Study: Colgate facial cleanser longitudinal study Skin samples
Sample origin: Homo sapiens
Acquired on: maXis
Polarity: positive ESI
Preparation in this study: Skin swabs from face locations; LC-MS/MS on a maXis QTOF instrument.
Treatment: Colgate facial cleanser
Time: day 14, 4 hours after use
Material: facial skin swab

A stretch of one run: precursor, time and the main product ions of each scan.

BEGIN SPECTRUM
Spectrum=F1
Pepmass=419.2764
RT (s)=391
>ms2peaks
111.1169 0.03
118.0900 0.02
171.1334 0.03
182.0835 0.02
187.1522 0.03
209.0762 0.03
217.0194 0.03
231.1010 0.03
250.1391 0.02
270.2183 0.03
289.2562 0.03
293.1436 0.03
298.2788 0.02
322.2443 0.02
341.2746 0.03
353.1559 0.02
378.2101 0.02
399.2192 0.02
399.2562 0.03
402.2917 0.02
416.3836 0.03
419.2806 1.00
END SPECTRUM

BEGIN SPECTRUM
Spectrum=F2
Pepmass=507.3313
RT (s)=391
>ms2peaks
97.0646 0.04
133.0841 0.03
175.0786 0.03
219.1203 0.02
246.2007 0.02
265.1499 0.02
289.1754 0.04
293.1831 0.02
329.2377 0.02
330.2623 0.02
337.2307 0.02
353.1446 0.02
382.1853 0.02
409.2580 0.02
418.2776 0.02
428.1930 0.02
456.3571 0.02
489.3684 0.03
491.3755 0.02
504.4482 0.02
505.3458 0.05
507.3262 1.00
END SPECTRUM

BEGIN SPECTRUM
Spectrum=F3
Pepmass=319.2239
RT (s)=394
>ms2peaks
95.0869 0.01
141.0899 0.05
163.1129 0.03
171.1145 0.02
211.1566 0.02
211.2041 0.08
265.1871 0.03
283.2665 0.04
285.2375 0.06
286.2481 0.03
297.1479 0.03
301.2316 0.02
301.2459 0.02
302.1529 0.03
303.2510 0.02
317.2111 0.11
319.2222 1.00
END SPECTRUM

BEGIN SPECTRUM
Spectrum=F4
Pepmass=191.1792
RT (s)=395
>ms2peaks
95.0844 0.28
109.1041 0.03
110.1073 0.09
131.1012 0.04
149.1295 0.20
191.1760 1.00
END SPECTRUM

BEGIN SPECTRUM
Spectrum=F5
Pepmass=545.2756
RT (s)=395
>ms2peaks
105.0692 0.15
133.0851 0.10
161.1412 0.14
167.0791 0.10
199.1507 0.11
215.1820 0.13
271.2550 0.11
275.1463 0.14
281.1361 0.11
284.1807 0.10
296.2315 0.12
329.2150 0.11
391.2659 0.13
392.1821 0.11
401.2430 0.11
465.3277 0.09
465.3782 0.62
466.3769 0.19
485.2806 0.26
498.4173 0.11
543.3411 0.13
545.2803 1.00
END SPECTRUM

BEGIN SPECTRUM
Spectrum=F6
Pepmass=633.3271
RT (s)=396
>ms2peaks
109.0991 0.01
159.1135 0.01
239.0836 0.02
265.0937 0.01
277.1378 0.01
293.2184 0.01
317.2191 0.01
321.2316 0.02
335.2146 0.01
336.1922 0.01
337.1049 0.02
338.0959 0.01
356.1183 0.01
363.2292 0.01
363.2566 0.01
364.2631 0.01
513.3712 0.12
514.3852 0.03
553.3496 0.01
553.4379 0.02
630.4503 0.01
633.3220 1.00
END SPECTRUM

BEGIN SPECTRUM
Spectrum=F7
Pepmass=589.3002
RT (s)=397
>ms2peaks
133.0843 0.05
196.0984 0.03
231.2122 0.03
244.1479 0.03
279.1602 0.03
293.2073 0.04
305.1504 0.03
305.2051 0.03
317.2131 0.03
318.2347 0.03
319.2245 0.10
321.2391 0.06
327.2019 0.09
373.2277 0.03
469.3625 0.06
509.3334 0.03
509.4154 0.12
510.4145 0.03
527.4084 0.03
579.3650 0.03
587.3486 0.05
589.3004 1.00
END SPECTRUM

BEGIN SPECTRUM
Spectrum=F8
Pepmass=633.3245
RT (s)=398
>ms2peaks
125.0934 0.01
183.1006 0.01
195.0602 0.02
208.0928 0.01
275.0107 0.01
305.2114 0.04
305.2455 0.02
307.2255 0.03
337.0920 0.01
352.2372 0.01
363.2701 0.01
379.2094 0.01
399.2086 0.01
503.3597 0.02
513.3696 0.07
514.3866 0.04
515.4009 0.01
546.2791 0.02
553.4175 0.04
555.4321 0.02
631.3996 0.02
633.3223 1.00
END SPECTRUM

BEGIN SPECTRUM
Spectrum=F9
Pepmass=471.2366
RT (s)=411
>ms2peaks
89.0606 0.03
101.0645 0.03
124.9966 0.02
132.0707 0.04
149.1298 0.05
153.1599 0.02
177.1150 0.05
193.1909 0.02
195.1227 0.13
228.2030 0.03
229.2136 0.02
233.1133 0.03
243.1733 0.03
244.1943 0.04
282.2809 0.03
286.2816 0.03
356.2356 0.02
391.3432 1.00
392.3471 0.36
393.3417 0.04
469.3958 0.04
471.2404 0.26
END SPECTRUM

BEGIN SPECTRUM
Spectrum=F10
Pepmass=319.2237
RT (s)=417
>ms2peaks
110.1041 0.04
123.1148 0.05
161.0952 0.03
175.0771 0.04
175.1114 0.04
180.9223 0.01
243.2234 0.02
259.2345 0.03
264.1775 0.01
287.2317 0.04
300.1856 0.04
317.2102 0.03
319.2219 1.00
END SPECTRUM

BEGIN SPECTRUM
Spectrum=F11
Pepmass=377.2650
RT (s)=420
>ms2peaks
93.0710 0.02
95.0865 0.02
115.0877 0.02
120.0798 0.03
121.0821 0.02
147.1153 0.02
166.0835 0.11
167.0871 0.02
179.1049 0.01
195.1206 0.01
287.1163 0.02
315.2670 0.02
323.0739 0.01
325.2035 0.01
330.1401 0.02
335.2872 0.01
336.2432 0.03
340.2481 0.01
354.1611 0.02
358.2831 0.02
375.3080 0.05
377.2668 1.00
END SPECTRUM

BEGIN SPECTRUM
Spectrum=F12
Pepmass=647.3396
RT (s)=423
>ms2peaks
133.0826 0.01
239.0890 0.01
265.1022 0.01
283.1182 0.01
287.1471 0.01
309.1329 0.01
347.2538 0.01
527.3930 0.09
528.3931 0.02
529.4111 0.01
544.3871 0.01
567.3873 0.01
567.4555 0.01
568.3935 0.01
568.4433 0.01
645.3968 0.01
647.3409 1.00
END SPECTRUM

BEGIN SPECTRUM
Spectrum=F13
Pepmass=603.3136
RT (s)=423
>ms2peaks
109.1046 0.02
123.1148 0.02
127.1544 0.02
177.1105 0.02
195.0528 0.02
221.1321 0.03
283.1758 0.02
305.2466 0.02
319.2258 0.02
334.1515 0.02
411.3057 0.02
435.3160 0.03
483.3713 0.08
484.3728 0.02
523.3527 0.05
523.4207 0.17
523.4727 0.02
524.4211 0.05
524.4519 0.03
525.4427 0.02
531.3421 0.02
603.3110 1.00
END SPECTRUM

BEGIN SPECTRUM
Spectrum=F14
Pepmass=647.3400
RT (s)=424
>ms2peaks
177.1163 0.01
239.0865 0.01
243.1226 0.01
251.1321 0.01
265.1000 0.02
283.1708 0.01
293.1650 0.01
307.2221 0.02
309.1266 0.01
319.2183 0.01
323.2484 0.02
333.2029 0.01
347.2484 0.02
377.2667 0.01
487.1988 0.01
523.3618 0.01
527.3880 0.09
528.3928 0.03
567.4407 0.04
568.4416 0.01
645.4431 0.01
647.3352 1.00
END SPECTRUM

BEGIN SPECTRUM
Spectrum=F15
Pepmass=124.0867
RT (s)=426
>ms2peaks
108.0558 0.08
124.0853 1.00
END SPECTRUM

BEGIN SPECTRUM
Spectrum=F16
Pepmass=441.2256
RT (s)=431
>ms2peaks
97.0682 0.02
101.0962 0.02
115.9658 0.02
121.1026 0.03
123.1128 0.02
125.0950 0.02
142.9408 0.04
147.1206 0.02
151.0991 0.04
151.1547 0.02
158.1114 0.02
168.1032 0.02
188.1257 0.03
213.1204 0.02
243.2057 0.02
312.1959 0.02
323.1415 0.02
361.3339 0.06
381.2970 0.03
384.3289 0.02
439.3002 0.04
441.2231 1.00
END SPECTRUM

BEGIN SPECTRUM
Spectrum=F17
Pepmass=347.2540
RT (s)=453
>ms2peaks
95.0832 0.04
110.1002 0.03
123.1145 0.10
138.1336 0.03
161.1320 0.04
191.1375 0.04
193.1561 0.04
198.1880 0.06
209.1578 0.03
235.2238 0.02
246.1855 0.03
253.2536 0.04
264.2375 0.02
288.2533 0.02
289.2625 0.03
309.3257 0.04
310.2831 0.03
327.2871 0.05
328.2904 0.04
345.1999 0.04
345.2301 0.04
347.2589 1.00
END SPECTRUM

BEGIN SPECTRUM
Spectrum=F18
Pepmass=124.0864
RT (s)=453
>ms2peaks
123.0876 0.03
123.1137 0.03
123.9634 0.24
124.0368 0.04
124.0558 0.03
124.0849 1.00
END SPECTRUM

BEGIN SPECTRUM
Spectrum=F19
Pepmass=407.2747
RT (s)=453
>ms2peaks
93.0710 0.06
94.0262 0.04
127.0715 0.05
127.1122 0.05
159.1034 0.07
166.0858 0.12
167.0867 0.06
184.1379 0.04
195.1211 0.05
206.1537 0.04
209.1841 0.04
217.0323 0.04
221.1716 0.04
278.2003 0.06
343.1765 0.07
347.2873 0.05
348.2442 0.04
349.2667 0.05
405.0312 0.04
405.1197 0.05
405.3007 0.35
407.2764 1.00
END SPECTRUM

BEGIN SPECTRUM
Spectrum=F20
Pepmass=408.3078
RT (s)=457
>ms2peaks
89.0622 0.10
107.0707 0.16
125.0199 0.11
136.0691 0.12
163.0999 0.10
165.1671 0.10
178.1165 0.17
206.1468 0.21
221.1726 0.71
222.1755 0.23
227.2050 0.10
236.1601 0.13
249.2027 0.08
250.1754 1.00
266.1736 0.27
268.1795 0.08
278.1004 0.11
331.3070 0.11
362.3021 0.12
406.2928 0.59
406.3408 0.11
408.3058 0.42
END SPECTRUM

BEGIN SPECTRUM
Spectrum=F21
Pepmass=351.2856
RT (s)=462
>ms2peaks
138.9287 0.13
139.1478 0.10
149.1296 0.12
151.1099 0.10
179.1760 0.10
287.2383 0.07
293.1454 0.10
305.2520 0.06
306.2519 0.11
333.2790 0.17
335.2923 0.12
349.2702 0.33
351.2831 1.00
END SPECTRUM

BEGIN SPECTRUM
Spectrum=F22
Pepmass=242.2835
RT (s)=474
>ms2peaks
97.0647 0.04
97.1036 0.08
103.0713 0.09
198.9104 0.06
215.1995 0.30
216.2004 0.13
225.1850 0.07
233.2160 0.18
239.8299 0.02
242.2864 1.00
END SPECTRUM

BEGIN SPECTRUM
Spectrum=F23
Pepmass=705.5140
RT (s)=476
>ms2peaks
171.1320 0.04
184.0761 0.04
191.0990 0.03
226.1017 0.03
232.0314 0.03
237.1282 0.03
277.1431 0.04
307.1121 0.03
309.1733 0.05
317.1193 0.03
326.2715 0.04
335.2958 0.03
350.2759 0.03
352.2874 0.04
355.0573 0.03
383.1906 0.03
663.4152 0.03
702.4645 0.03
703.4091 0.04
703.4574 0.05
703.5698 0.04
705.5060 1.00
END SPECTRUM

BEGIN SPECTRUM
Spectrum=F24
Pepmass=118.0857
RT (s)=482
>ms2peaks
98.9470 0.14
101.0276 0.10
118.0882 1.00
END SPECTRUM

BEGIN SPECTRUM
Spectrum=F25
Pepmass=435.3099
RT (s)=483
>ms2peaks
85.1023 0.08
94.0723 0.07
177.1056 0.07
195.1190 0.06
266.0626 0.07
271.1955 0.07
293.2059 0.03
320.2316 0.07
375.3488 0.08
417.3160 0.04
419.3685 0.11
433.2176 0.02
433.3352 0.04
433.3988 0.04
435.3093 1.00
END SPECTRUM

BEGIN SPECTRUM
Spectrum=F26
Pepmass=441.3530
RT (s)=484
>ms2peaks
109.0988 0.06
113.0960 0.07
121.1028 0.14
141.0880 0.10
157.0979 0.08
159.1172 0.08
177.1649 0.14
187.1366 0.08
192.1719 0.07
201.1635 0.08
213.1635 0.06
221.1436 0.08
240.2302 0.06
261.2195 0.07
280.0874 0.09
299.1964 0.12
313.3104 0.07
329.1857 0.09
423.4015 0.07
426.3751 0.08
439.3156 0.10
441.3486 1.00
END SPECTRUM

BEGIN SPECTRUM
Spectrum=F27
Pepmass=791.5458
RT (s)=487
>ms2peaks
115.1103 0.15
117.0897 0.33
173.1536 0.34
174.1545 0.12
175.1309 0.22
183.0981 0.09
227.1978 0.06
231.1948 0.08
233.1733 0.08
291.2089 0.09
309.2259 0.09
350.2550 0.06
375.2063 0.07
393.3034 0.07
407.2968 0.06
408.2540 0.07
437.2489 0.06
465.3537 0.09
708.4621 0.10
708.9851 0.09
789.5359 0.19
791.5536 1.00
END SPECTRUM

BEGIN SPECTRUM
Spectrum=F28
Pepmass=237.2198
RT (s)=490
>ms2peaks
95.0894 1.00
123.1141 0.33
125.0952 0.44
135.1209 0.62
151.1480 0.43
163.0671 0.54
177.0893 0.44
202.1233 0.38
220.2088 0.39
END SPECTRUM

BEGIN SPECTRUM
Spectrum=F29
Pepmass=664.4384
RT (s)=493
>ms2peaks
85.0972 0.03
113.0653 0.03
166.0953 0.05
177.1109 0.05
202.1229 0.04
221.1340 0.05
243.1214 0.03
288.1443 0.03
289.1530 0.05
337.3125 0.05
377.2131 0.03
421.2407 0.05
455.3363 0.03
559.4285 0.03
570.3072 0.04
602.4312 0.04
613.3238 0.03
631.9411 0.04
653.4429 0.05
661.9536 0.08
662.4694 0.12
664.4337 1.00
END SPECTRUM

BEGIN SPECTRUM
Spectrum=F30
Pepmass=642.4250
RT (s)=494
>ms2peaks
117.0911 0.72
121.0431 0.18
149.0939 0.23
159.1071 0.30
183.2039 0.21
209.1311 0.19
242.2915 0.18
255.1158 0.32
285.1350 0.18
301.1556 0.19
331.1802 0.21
337.1986 0.19
351.2628 0.25
377.2082 0.26
379.2203 0.18
444.0870 0.19
559.3782 0.23
639.9312 0.21
639.9579 0.19
640.4219 0.21
640.5450 0.43
642.4205 1.00
END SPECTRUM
